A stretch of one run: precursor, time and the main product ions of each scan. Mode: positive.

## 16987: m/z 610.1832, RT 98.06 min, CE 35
355.057:100 267.062:17 281.177:9 221.036:6 371.040:5

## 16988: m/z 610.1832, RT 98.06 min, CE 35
355.111:100 356.099:27 267.002:14 281.073:10 221.129:6 371.005:5 268.019:5

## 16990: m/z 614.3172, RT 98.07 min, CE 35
357.127:100 358.161:63 595.492:49 596.629:44 356.210:44 359.212:42 355.136:28 597.485:21 269.188:17 267.009:15

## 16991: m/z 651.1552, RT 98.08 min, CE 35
271.060:100 519.183:63 632.724:21 633.686:10 565.037:6 433.226:5 403.131:5 409.320:4

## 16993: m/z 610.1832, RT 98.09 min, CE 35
355.133:100 356.190:25 267.021:16 281.098:9 221.139:6 371.010:5

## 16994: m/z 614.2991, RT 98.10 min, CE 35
357.106:100 358.143:61 595.421:41 356.119:39 355.296:29 359.115:28 596.570:23 597.461:22 267.184:15 269.056:13

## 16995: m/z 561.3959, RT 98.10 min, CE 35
393.363:100 542.990:69 543.625:33 394.409:12 515.658:12 503.486:11 517.343:11 533.888:10 501.425:10 395.327:10

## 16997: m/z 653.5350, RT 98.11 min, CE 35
635.717:100 634.997:48 271.173:10 272.149:10 403.458:9 597.460:8 520.743:7 636.609:6 439.473:6 387.450:5

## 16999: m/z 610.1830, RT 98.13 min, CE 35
355.083:100 356.160:28 266.982:16 281.127:10 371.002:5 221.120:5 268.026:4

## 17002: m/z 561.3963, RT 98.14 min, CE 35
393.278:100 543.462:91 542.766:22 503.489:21 394.316:14 515.214:11 431.170:11 501.304:9 529.568:9 487.280:9

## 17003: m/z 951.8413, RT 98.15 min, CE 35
935.901:100 697.702:36 933.770:13 431.100:11 934.827:9 701.592:5 915.373:4 803.358:4

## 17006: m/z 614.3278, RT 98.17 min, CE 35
357.133:100 358.115:56 359.136:44 595.412:40 597.431:39 596.465:37 356.174:32 567.573:22 355.074:20 553.570:20

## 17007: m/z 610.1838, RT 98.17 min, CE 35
356.125:100 355.171:98 357.116:59 267.044:18 268.069:14 281.084:11 269.165:9 282.068:8 221.063:7 593.425:7

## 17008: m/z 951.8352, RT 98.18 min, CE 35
936.052:100 935.278:27 697.721:26 933.015:13 933.818:12 431.257:7 449.241:7 777.742:6 793.669:6 447.318:5

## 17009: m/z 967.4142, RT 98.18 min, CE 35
950.952:100 948.708:92 949.590:42 698.452:34 697.793:33 696.420:24 527.268:22 838.645:18 823.397:16 913.652:16

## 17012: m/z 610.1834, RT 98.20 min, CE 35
356.122:100 355.085:82 357.165:38 267.003:18 268.045:11 281.128:9 593.499:8 269.131:8 282.201:7 372.028:6

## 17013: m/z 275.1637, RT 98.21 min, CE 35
204.062:100 205.039:6

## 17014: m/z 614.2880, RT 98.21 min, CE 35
357.153:100 358.101:72 356.175:48 359.269:33 595.369:28 355.055:28 597.462:28 596.477:25 269.070:20 267.041:14

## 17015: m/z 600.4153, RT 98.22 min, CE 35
582.509:100 581.525:69 415.321:54 583.352:52 439.410:35 541.055:31 567.374:24 365.386:20 515.422:17 327.279:17

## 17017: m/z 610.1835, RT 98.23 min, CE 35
356.150:100 355.140:83 357.201:45 267.098:16 268.061:10 281.178:10 593.515:8 220.998:7 282.133:7 372.044:6

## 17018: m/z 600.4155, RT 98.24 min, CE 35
582.546:100 415.315:54 439.243:41 581.435:33 564.553:32 583.501:20 550.372:19 457.343:18 365.304:18 539.221:15

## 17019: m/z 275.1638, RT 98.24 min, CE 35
204.043:100 205.030:4

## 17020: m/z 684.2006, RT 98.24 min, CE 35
429.111:100 665.555:53 341.183:51 623.578:27 666.542:24 355.174:19 609.447:13 495.213:13 565.364:12 638.805:9

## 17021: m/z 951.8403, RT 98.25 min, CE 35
935.854:100 697.720:23 431.192:8 701.640:8 919.596:8 891.710:7 659.864:4 763.582:4 683.564:4 433.367:4

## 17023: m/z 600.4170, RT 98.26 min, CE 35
582.492:100 581.438:61 415.259:36 567.497:35 564.453:21 365.364:19 583.484:18 255.293:17 554.479:16 439.525:16

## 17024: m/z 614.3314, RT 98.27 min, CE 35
357.128:100 359.190:54 358.156:48 595.470:44 597.331:36 596.396:32 355.162:30 356.038:27 269.200:23 283.112:15

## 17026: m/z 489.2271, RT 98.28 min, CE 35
401.161:100 383.288:24 471.435:21 293.059:14 229.105:14 369.250:13 429.303:10 247.102:8 431.510:7 415.254:5

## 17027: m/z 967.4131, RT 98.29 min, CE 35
948.675:100 698.805:61 949.607:46 821.332:26 837.762:22 950.778:21 917.683:17 677.194:16 933.080:15 851.508:14

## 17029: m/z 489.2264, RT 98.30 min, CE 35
401.101:100 383.240:21 471.464:18 369.145:15 293.171:14 470.522:14 429.337:11 229.094:10 209.149:10 431.369:9

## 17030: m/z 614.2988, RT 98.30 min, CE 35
357.091:100 356.202:66 358.153:65 596.439:45 359.227:43 595.428:39 597.429:32 355.060:30 269.048:22 567.538:14

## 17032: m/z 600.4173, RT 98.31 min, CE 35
583.622:100 582.520:71 415.312:45 255.262:34 365.334:31 567.565:30 564.420:27 347.431:24 565.333:20 273.170:18

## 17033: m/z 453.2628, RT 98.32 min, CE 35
435.327:100 242.991:57 421.263:51 434.484:16 257.186:12 393.330:8 425.396:7 211.184:5 395.299:5 263.257:5

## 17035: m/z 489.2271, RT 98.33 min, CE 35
401.104:100 383.270:50 293.153:25 471.441:24 369.362:22 228.966:15 429.442:13 470.455:12 209.128:11 265.098:9

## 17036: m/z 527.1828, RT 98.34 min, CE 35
327.228:100 509.406:97 508.480:23 495.345:17 466.948:7 477.082:6 328.207:6 469.141:5 398.320:5 453.382:5

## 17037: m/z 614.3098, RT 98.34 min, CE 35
357.142:100 356.351:76 358.121:61 595.493:51 359.199:45 596.635:40 354.963:28 597.480:26 269.076:16 267.014:15

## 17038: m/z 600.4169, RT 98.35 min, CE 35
582.537:100 583.527:83 415.287:51 255.266:50 365.323:49 564.579:39 381.267:35 270.195:24 584.357:22 565.406:21

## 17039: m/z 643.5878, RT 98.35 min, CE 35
625.456:100 624.486:40 597.300:37 611.414:23 583.256:19 608.622:18 585.570:15 409.674:14 513.155:14 325.337:13

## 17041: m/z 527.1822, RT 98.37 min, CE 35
509.362:100 327.297:75 508.510:33 495.370:15 494.689:9 481.352:8 467.331:7 491.263:7 365.186:6 413.911:6

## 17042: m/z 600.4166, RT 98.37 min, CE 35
583.470:100 582.499:68 415.142:38 564.522:31 255.251:30 565.517:28 365.434:28 347.409:22 273.311:21 381.266:20

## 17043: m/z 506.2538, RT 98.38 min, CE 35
488.477:100 487.419:97 447.458:46 445.445:39 446.465:33 448.477:20 277.127:15 477.532:12 444.482:12 413.128:11

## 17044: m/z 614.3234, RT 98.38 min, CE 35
357.097:100 595.415:71 356.229:70 358.093:63 597.285:62 359.161:47 355.067:35 596.481:35 269.100:24 567.699:22

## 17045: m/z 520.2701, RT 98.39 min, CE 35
489.204:100 501.488:33 502.411:19 461.412:14 369.074:11 488.169:9 459.446:6 293.242:6 460.534:6 351.294:5

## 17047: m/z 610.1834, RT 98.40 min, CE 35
355.075:100 267.012:18 281.092:9 221.104:6 371.007:4

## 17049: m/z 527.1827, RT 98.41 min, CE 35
509.331:100 327.325:81 508.448:21 510.419:15 495.228:12 467.184:10 395.346:9 468.736:8 328.348:7 491.245:7

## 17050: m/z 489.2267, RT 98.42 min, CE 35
402.095:100 383.263:81 293.171:73 471.476:46 369.259:39 401.119:35 384.196:33 229.115:31 472.480:24 263.131:24

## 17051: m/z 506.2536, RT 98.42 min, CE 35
487.397:100 488.452:95 447.451:61 448.343:40 403.139:26 445.317:25 459.064:23 443.415:21 478.374:20 475.441:16

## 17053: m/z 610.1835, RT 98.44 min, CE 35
355.093:100 266.999:19 281.139:9 221.107:6 370.981:5 591.388:4

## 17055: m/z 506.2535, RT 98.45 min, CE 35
488.444:100 487.384:97 447.379:71 448.417:45 443.430:22 469.448:21 445.461:21 277.195:14 446.397:13 490.976:12

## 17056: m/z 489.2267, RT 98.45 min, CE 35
383.209:100 402.011:80 293.085:66 384.272:48 471.334:42 369.184:37 401.113:37 229.166:36 472.420:30 370.247:30

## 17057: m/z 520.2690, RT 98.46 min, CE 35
489.221:100 501.480:32 502.507:19 369.135:17 488.597:12 461.444:10 383.206:8 177.068:7 293.166:5 473.440:5

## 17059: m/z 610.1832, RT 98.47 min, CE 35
355.087:100 267.084:18 281.157:10 221.125:5 370.964:5

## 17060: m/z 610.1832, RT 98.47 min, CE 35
355.124:100 356.188:28 267.025:17 281.139:10 371.013:5 221.061:5 268.070:5

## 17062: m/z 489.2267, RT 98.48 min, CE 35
383.262:100 402.177:94 293.105:56 229.074:50 369.229:49 471.363:47 384.287:37 401.109:33 472.430:32 370.189:26

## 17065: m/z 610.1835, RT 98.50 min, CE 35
355.142:100 356.101:32 267.033:18 281.072:10 221.041:6 370.970:4

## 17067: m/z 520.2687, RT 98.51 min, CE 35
489.137:100 501.394:23 502.397:20 369.234:17 177.036:9 293.056:9 461.333:7 474.571:6 459.343:5 473.368:5

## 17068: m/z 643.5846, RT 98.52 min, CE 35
625.536:100 624.656:48 626.695:43 513.355:41 596.775:33 597.590:21 282.290:21 391.307:19 371.654:18 611.578:17

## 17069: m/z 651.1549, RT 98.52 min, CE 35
271.068:100 519.136:67 632.591:31 633.706:13 433.252:7 565.146:6

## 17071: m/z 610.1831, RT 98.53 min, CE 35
355.072:100 356.090:31 267.005:17 281.051:9 221.123:6 371.023:5

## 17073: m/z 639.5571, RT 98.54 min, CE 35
389.283:100 621.555:90 407.128:52 620.743:38 387.178:21 371.284:20 611.505:20 406.361:14 579.342:13 369.235:12

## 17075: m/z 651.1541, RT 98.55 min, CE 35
271.147:100 519.180:64 632.658:24 633.579:16 565.267:8 433.185:5 475.195:5 403.332:4

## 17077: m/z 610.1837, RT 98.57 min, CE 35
356.141:100 355.150:85 357.119:53 267.036:18 281.017:12 268.118:11 269.120:10 221.152:7 593.413:7 282.111:7

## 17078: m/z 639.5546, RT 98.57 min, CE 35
621.530:100 389.337:61 407.111:35 611.717:20 620.683:16 371.347:13 406.386:13 387.268:12 369.340:10 593.642:9

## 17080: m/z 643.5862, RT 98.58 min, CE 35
625.543:100 624.682:70 596.788:29 447.035:16 513.501:13 598.085:13 626.638:13 433.359:12 514.590:12 555.421:11

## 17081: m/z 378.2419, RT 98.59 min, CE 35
226.128:100 224.079:69 225.100:67 210.016:58 182.080:24 350.420:15 180.094:12 278.093:12 360.326:11 359.349:11

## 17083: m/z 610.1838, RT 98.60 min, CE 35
356.085:100 355.127:96 357.158:55 267.023:21 268.012:11 281.123:11 268.966:9 221.108:7 593.556:7 282.073:7

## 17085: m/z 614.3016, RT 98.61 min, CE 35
357.081:100 358.092:66 356.079:48 595.416:47 359.113:42 597.373:41 355.086:30 596.533:24 269.041:13 415.349:13

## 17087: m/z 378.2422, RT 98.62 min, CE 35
226.078:100 224.140:65 225.094:62 210.056:55 182.007:27 278.186:13 180.111:12 359.309:12 208.210:9 360.392:9

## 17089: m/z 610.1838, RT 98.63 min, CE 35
356.122:100 355.109:88 357.167:53 267.039:18 268.065:13 281.109:11 269.135:9 221.066:7 593.554:6 372.064:6

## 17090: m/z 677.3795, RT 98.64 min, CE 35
659.520:100 658.749:64 616.972:21 631.728:15 507.492:12 530.441:10 550.474:10 588.993:10 489.373:9 503.265:9

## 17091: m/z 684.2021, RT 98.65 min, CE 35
429.132:100 665.512:91 341.121:74 666.608:38 639.649:25 623.573:18 355.191:18 598.560:17 583.654:16 613.841:16

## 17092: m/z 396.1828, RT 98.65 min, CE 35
378.028:100 226.065:74 350.352:17

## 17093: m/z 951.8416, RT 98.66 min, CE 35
935.959:100 430.788:14 701.667:13 933.846:13 697.667:13 877.599:9 715.910:7 575.595:7 615.805:6 934.727:6

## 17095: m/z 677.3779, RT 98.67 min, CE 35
659.613:100 658.650:67 641.229:13 642.355:12 530.552:12 619.663:11 589.538:9 633.917:8 362.333:8 617.092:8

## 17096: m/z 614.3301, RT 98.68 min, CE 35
357.081:100 358.068:91 356.119:65 595.535:46 359.205:41 597.418:40 596.573:32 355.074:24 269.074:19 283.142:15

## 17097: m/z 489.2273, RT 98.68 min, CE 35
401.113:100 471.402:19 383.143:13 369.245:9 229.091:7 429.187:7 293.187:7 431.264:6 470.468:6 457.319:4

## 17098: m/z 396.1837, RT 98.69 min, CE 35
378.187:100 226.042:96 350.150:25 173.999:5 243.904:4

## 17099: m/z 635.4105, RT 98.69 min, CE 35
616.590:100 617.547:84 493.474:71 409.327:36 494.588:20 575.684:14 599.515:8 425.464:7 577.434:7 591.292:7

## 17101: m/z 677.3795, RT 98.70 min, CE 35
659.519:100 658.476:45 507.260:19 617.619:16 489.596:13 449.528:12 619.275:12 463.396:11 631.403:9 601.699:9

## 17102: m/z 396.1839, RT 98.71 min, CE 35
378.210:100 226.058:99 350.255:25 174.076:7

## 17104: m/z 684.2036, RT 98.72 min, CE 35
429.035:100 665.492:93 666.652:69 341.032:50 625.714:31 598.526:31 355.176:28 358.966:27 430.382:24 640.742:16

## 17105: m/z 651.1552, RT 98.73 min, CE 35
271.132:100 519.159:69 632.631:25 633.707:14 565.174:7 433.240:6

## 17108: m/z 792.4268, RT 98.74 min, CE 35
717.478:100 645.309:89 774.533:66 663.387:47 773.870:38 542.379:22 775.422:12 565.404:11 647.175:10 662.636:10

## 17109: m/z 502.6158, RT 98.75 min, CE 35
485.313:100 484.381:81 419.321:69 447.377:42 443.501:25 471.024:16 403.221:16 456.912:15 459.458:14 442.709:14

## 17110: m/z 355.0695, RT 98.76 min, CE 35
267.010:100 284.977:18 336.288:10 337.261:9 339.081:4

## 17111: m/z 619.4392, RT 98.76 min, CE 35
601.504:100 409.332:79 600.573:60 505.531:28 559.532:25 561.636:24 447.515:23 583.565:21 560.577:14 573.422:13

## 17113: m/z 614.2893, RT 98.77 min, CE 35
357.061:100 358.089:75 356.090:53 359.235:51 597.328:49 595.480:34 596.581:32 355.014:27 269.082:27 283.143:17

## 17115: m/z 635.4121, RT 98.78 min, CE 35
617.485:100 493.435:91 616.500:90 409.361:28 494.567:24 575.733:14 574.896:14 425.416:12 599.529:9 577.544:9

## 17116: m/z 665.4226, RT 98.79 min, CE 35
608.442:100 646.736:65 552.389:43 607.437:32 647.678:31 535.539:25 606.495:24 413.001:18 618.723:16 546.607:15

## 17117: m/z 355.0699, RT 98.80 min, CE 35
267.006:100 285.007:17 336.295:11 337.248:7 313.258:4

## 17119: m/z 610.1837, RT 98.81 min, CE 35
355.092:100 267.005:17 281.154:8 221.151:5 370.977:5

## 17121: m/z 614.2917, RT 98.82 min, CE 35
357.094:100 358.075:87 597.381:51 595.569:48 356.141:42 359.066:28 355.175:28 596.475:24 269.095:15 267.140:14

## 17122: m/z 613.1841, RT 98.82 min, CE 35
357.088:100 355.114:48 356.084:44 358.150:19 267.010:11 269.096:9 281.142:8 268.187:7 283.064:6 282.114:6

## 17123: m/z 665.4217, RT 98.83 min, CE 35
608.306:100 646.644:55 647.673:42 552.458:28 589.362:17 622.196:17 648.846:15 619.416:14 591.387:14 567.609:13

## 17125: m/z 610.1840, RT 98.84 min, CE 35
355.099:100 267.010:19 281.058:9 221.121:5 371.052:5

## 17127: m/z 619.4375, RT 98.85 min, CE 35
601.460:100 409.433:88 600.515:62 447.388:37 389.355:32 331.302:27 505.418:22 559.511:20 519.378:19 427.504:16

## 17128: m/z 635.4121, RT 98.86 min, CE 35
616.465:100 617.541:98 493.450:76 409.309:47 494.437:19 575.523:15 577.616:11 603.650:8 573.753:8 576.490:7

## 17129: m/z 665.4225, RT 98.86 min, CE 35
647.554:100 608.456:100 646.607:74 535.543:28 606.850:28 633.512:24 648.592:21 552.492:19 605.763:19 619.631:17

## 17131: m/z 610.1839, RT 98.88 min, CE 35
355.091:100 267.033:19 281.104:10 221.079:6 370.997:4

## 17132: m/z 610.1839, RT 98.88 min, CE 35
355.117:100 356.181:29 267.039:17 281.083:10 370.984:6 268.096:5 221.071:4

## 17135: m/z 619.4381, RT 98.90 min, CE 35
601.483:100 409.343:81 600.556:66 447.371:30 561.514:23 505.571:23 389.299:22 559.582:22 485.350:17 583.599:14

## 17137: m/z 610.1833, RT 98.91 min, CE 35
355.125:100 356.100:26 267.049:18 281.076:9 221.130:6 370.973:4 268.046:4

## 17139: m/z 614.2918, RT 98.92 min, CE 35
357.042:100 358.116:73 356.063:57 595.452:46 359.086:40 596.602:38 597.493:37 355.138:31 269.061:25 283.086:12

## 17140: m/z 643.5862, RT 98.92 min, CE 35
625.459:100 624.736:60 597.546:17 596.760:13 455.315:11 599.429:9 282.179:9 471.562:9 513.383:8 626.475:8

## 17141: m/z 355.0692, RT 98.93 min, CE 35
267.033:100 285.000:20 336.344:12 337.318:10 339.164:5

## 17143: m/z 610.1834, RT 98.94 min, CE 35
355.109:100 356.163:27 267.006:15 281.120:10 221.052:5

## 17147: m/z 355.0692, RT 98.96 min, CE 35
267.016:100 284.906:18 336.302:11 337.232:9

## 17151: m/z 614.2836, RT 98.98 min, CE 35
357.084:100 358.121:72 356.105:52 355.125:31 597.577:30 359.103:27 596.707:21 595.482:21 268.990:11 268.067:10

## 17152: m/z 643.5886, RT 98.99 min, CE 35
625.497:100 624.601:36 597.516:27 596.679:23 585.532:19 482.390:15 584.678:14 612.026:12 513.246:12 381.295:11

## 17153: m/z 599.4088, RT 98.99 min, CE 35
580.758:100 581.521:98 553.614:50 582.520:26 413.428:25 353.220:23 549.396:19 499.552:17 391.331:17 469.371:17

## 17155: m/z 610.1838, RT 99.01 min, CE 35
356.149:100 355.092:84 357.096:54 267.032:19 268.041:9 281.150:9 269.028:8 282.115:8 593.632:7 221.118:7

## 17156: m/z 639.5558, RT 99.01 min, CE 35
621.521:100 389.243:49 407.025:30 581.518:19 611.548:18 387.304:16 371.252:14 620.314:12 406.335:8 533.460:8

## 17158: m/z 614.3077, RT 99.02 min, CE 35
357.071:100 358.073:65 356.061:60 597.459:58 359.130:37 595.462:36 596.633:31 355.085:17 269.119:16 268.082:10

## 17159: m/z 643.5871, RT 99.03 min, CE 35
624.759:100 625.515:91 569.454:32 597.429:30 596.646:29 583.577:26 513.154:18 455.558:16 585.564:16 599.630:16

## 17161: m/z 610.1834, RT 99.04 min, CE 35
356.130:100 355.122:87 357.155:46 266.957:21 268.060:12 281.095:10 269.138:8 282.074:7 221.106:6 593.512:6

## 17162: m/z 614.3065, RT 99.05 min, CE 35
357.139:100 358.072:78 356.214:62 355.260:38 359.113:36 597.476:33 595.503:28 269.076:25 596.629:24 283.098:14

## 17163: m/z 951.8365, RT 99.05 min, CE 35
935.999:100 935.135:17 697.771:16 433.315:13 934.037:12 431.117:11 933.207:11 449.333:9 893.570:7 697.057:6

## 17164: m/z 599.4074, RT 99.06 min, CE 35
581.549:100 580.533:47 553.065:19 541.393:17 549.260:16 563.452:13 525.653:13 431.301:13 582.647:11 311.151:10

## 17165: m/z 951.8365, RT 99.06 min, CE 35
935.854:100 937.003:28 697.688:20 701.481:19 431.179:12 935.194:12 449.115:5 698.762:5 933.741:4

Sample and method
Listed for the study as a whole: Petroselinum crispum, blank sample
MS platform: LTQ-FT (Thermo Fisher Scientific)
Sample: tissue: root; cultivar: Paramount; treatment: cultivation shelf grown; organism: Petroselinum crispum
Study: LC-MS analysis of parsley
